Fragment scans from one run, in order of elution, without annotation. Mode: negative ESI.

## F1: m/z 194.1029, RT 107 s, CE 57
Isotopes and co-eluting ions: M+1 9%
strong (>30%): 54.3308 64.1381 89.6908 96.1988 124.5635 150.0553

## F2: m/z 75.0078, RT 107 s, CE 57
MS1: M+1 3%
strong (>30%): 75.0079
medium (5-30%): 72.9920

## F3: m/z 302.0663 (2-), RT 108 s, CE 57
strong (>30%): 65.8992 86.6823 150.8584 156.1989 193.9040 432.8051 452.7806

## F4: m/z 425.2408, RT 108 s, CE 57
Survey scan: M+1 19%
strong (>30%): 173.0052 404.1729 425.2390
medium (5-30%): 150.0689 174.0359

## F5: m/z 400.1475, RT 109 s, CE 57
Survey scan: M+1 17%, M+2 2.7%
strong (>30%): 133.0500 154.0628
medium (5-30%): 52.5364 135.6300 158.1619

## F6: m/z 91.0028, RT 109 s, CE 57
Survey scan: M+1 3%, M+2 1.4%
strong (>30%): 75.1609

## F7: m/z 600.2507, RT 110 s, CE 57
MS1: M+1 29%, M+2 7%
strong (>30%): 167.8741 184.0723 243.1120 449.9638 600.2514

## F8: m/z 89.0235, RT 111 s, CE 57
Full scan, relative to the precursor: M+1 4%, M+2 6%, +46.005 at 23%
strong (>30%): 89.0234
medium (5-30%): 56.4145 75.1903

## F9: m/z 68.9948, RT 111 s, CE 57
strong (>30%): 68.9949
weak (<5%): 54.9717

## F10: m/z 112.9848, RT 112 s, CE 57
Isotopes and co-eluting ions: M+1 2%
strong (>30%): 68.9948
weak (<5%): 112.9846

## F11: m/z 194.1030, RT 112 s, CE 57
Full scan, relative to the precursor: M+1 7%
strong (>30%): 113.9019

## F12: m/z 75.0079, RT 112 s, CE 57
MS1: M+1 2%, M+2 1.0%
strong (>30%): 75.0079
medium (5-30%): 72.9919
weak (<5%): 54.3636 63.2934

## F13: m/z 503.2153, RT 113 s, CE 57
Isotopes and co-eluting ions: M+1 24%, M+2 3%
strong (>30%): 55.9958 127.0502 140.9820 275.1026

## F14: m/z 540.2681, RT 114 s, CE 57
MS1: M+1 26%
strong (>30%): 53.0335 106.9842 160.0170 312.1562

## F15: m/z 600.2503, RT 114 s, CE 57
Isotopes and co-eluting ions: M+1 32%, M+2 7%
strong (>30%): 600.2500
medium (5-30%): 114.0548 256.0420 485.1750

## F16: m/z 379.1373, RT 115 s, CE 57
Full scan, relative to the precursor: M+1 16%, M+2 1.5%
strong (>30%): 151.0253 227.1037
medium (5-30%): 108.0191 183.1141

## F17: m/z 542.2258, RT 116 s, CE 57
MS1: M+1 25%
strong (>30%): 195.1136 227.1025 244.9437 314.1142

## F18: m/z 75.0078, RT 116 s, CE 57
strong (>30%): 75.0079
medium (5-30%): 72.9922
weak (<5%): 60.1736 60.1979 62.6596 70.9511 71.6320

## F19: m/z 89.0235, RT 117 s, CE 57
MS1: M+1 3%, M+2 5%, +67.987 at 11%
strong (>30%): 89.0236
medium (5-30%): 51.7879 51.9075 56.7999 58.6218

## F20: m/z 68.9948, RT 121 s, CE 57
strong (>30%): 68.9949
medium (5-30%): 50.6284

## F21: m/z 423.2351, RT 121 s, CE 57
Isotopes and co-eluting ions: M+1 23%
strong (>30%): 243.1713
medium (5-30%): 104.9684 114.0772 370.2538

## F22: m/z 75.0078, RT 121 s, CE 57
strong (>30%): 75.0078
medium (5-30%): 53.5801 56.0690 64.0317 72.9919

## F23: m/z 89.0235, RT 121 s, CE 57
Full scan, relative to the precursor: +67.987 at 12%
strong (>30%): 59.0129 63.1470 70.3609 84.4854 89.0235
medium (5-30%): 79.0841

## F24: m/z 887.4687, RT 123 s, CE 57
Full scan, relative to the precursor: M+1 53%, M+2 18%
strong (>30%): 85.5165 105.6147 110.1713 111.4189 113.4866 162.4332 207.9981 636.5666

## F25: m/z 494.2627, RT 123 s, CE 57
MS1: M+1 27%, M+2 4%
strong (>30%): 51.4730 64.3309 64.4881 109.1976 167.9483 366.8397

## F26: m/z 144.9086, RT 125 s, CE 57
strong (>30%): 80.9643
medium (5-30%): 79.9564
weak (<5%): 84.0057 104.9361

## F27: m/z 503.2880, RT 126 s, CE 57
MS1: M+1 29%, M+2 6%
strong (>30%): 503.2863
medium (5-30%): 56.9857 76.1091 90.0892 183.1492 227.1398 318.2178

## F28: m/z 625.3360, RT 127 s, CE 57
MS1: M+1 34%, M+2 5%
strong (>30%): 625.3370
medium (5-30%): 51.7959 53.2314 70.5950 100.5278 102.4967 111.3661 114.6922 140.5064

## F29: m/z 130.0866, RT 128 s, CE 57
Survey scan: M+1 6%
strong (>30%): 130.0864
medium (5-30%): 54.9696

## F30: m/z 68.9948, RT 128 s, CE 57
strong (>30%): 68.9949

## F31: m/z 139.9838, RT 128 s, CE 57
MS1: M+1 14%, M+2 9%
strong (>30%): 95.9336 139.9837
medium (5-30%): 76.0213 91.6436

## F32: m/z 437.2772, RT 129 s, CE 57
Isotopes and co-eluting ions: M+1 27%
strong (>30%): 437.2758
medium (5-30%): 86.9279 88.4426 114.5404 133.8405 176.2719 183.4996

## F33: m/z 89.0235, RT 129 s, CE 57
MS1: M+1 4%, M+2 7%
strong (>30%): 89.0234
medium (5-30%): 50.8839 54.7880 56.9716 85.2697 86.9012

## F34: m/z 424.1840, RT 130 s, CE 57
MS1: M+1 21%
strong (>30%): 106.8790 109.8682 346.6671 405.1378

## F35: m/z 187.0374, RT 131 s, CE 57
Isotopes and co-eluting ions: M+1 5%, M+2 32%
strong (>30%): 96.7691 98.4676 134.7708 150.3191 182.2092

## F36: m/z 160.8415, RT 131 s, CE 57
strong (>30%): 160.8415
weak (<5%): 160.8095 160.8841

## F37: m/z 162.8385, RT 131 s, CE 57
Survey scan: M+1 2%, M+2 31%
strong (>30%): 162.8386
weak (<5%): 162.8062 162.8640 162.8820

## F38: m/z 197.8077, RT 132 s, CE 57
strong (>30%): 160.8415 162.8385 197.8076

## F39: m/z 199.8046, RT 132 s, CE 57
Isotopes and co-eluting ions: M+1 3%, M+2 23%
strong (>30%): 162.8385 164.8355 199.8047

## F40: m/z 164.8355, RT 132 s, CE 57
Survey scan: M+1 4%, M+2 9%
strong (>30%): 164.8356
weak (<5%): 164.8026 164.8801

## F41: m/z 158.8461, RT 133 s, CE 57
strong (>30%): 158.8461
weak (<5%): 97.0285

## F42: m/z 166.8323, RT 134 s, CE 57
strong (>30%): 166.8331
weak (<5%): 54.5332 81.7535 104.4280 116.1482

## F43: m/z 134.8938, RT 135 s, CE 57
strong (>30%): 134.8939
medium (5-30%): 99.9250

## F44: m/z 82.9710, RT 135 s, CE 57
strong (>30%): 68.2900 74.8598

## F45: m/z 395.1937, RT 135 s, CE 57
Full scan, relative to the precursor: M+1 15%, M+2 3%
strong (>30%): 395.1946
medium (5-30%): 123.8709 127.0496 302.1014

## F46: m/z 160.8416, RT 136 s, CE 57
strong (>30%): 160.8415
weak (<5%): 91.0575

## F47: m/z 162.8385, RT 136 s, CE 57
strong (>30%): 162.8385
weak (<5%): 104.9390 152.1810

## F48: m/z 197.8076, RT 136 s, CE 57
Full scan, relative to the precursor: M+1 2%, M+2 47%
strong (>30%): 160.8416 162.8385 197.8076

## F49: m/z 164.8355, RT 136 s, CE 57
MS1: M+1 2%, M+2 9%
strong (>30%): 164.8356
weak (<5%): 56.9353 96.0176

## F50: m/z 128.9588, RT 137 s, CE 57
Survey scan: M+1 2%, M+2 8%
strong (>30%): 69.0515 75.5724 79.5238 106.5813

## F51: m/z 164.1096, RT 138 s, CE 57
strong (>30%): 72.0082 147.0444

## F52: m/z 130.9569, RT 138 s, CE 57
strong (>30%): 65.5223 71.0497 79.5280 86.6710

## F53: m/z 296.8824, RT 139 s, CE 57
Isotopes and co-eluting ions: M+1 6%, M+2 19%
strong (>30%): 128.9588
weak (<5%): 53.6028 54.9316 98.1714 118.4762 146.9678 163.4204

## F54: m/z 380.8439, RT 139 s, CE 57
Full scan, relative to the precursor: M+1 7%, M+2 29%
strong (>30%): 128.9588
medium (5-30%): 56.4779 57.7973 63.3278 63.5247 77.5394 80.6381 91.1956 97.5239 97.7310 147.5764 279.2087

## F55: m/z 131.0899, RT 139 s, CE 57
strong (>30%): 131.0903
weak (<5%): 60.2878 63.7254 70.8780

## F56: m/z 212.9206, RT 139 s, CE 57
strong (>30%): 128.9588
medium (5-30%): 52.9937 70.0182 86.7255 91.6211

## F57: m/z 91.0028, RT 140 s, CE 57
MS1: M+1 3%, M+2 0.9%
strong (>30%): 56.6355

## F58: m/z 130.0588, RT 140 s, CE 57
strong (>30%): 73.2709 81.2497 130.0569

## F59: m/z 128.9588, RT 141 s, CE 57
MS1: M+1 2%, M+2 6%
strong (>30%): 57.2925 65.9918 73.1357 121.0763

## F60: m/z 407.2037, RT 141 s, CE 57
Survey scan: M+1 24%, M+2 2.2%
strong (>30%): 227.1402
medium (5-30%): 65.0743 68.9817 89.0313

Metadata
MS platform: Thermo Q Exactive HF hybrid Orbitrap
Preparation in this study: Drugs (64 mM DMSO stocks) added to BHI at 20 µM; supernatant 20 µL extracted; HILIC (BEH Amide), Q Exactive HF, ESI+ and ESI-, full MS-ddMS2, 60-900 m/z; MS-DIAL.
Run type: pooled QC
This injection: sample source: bacterial growth media; chromatography: HILIC; ACQUITY UPLC BEH Amide (150 x 2.1mm,1.7um); factor: Pool
Title: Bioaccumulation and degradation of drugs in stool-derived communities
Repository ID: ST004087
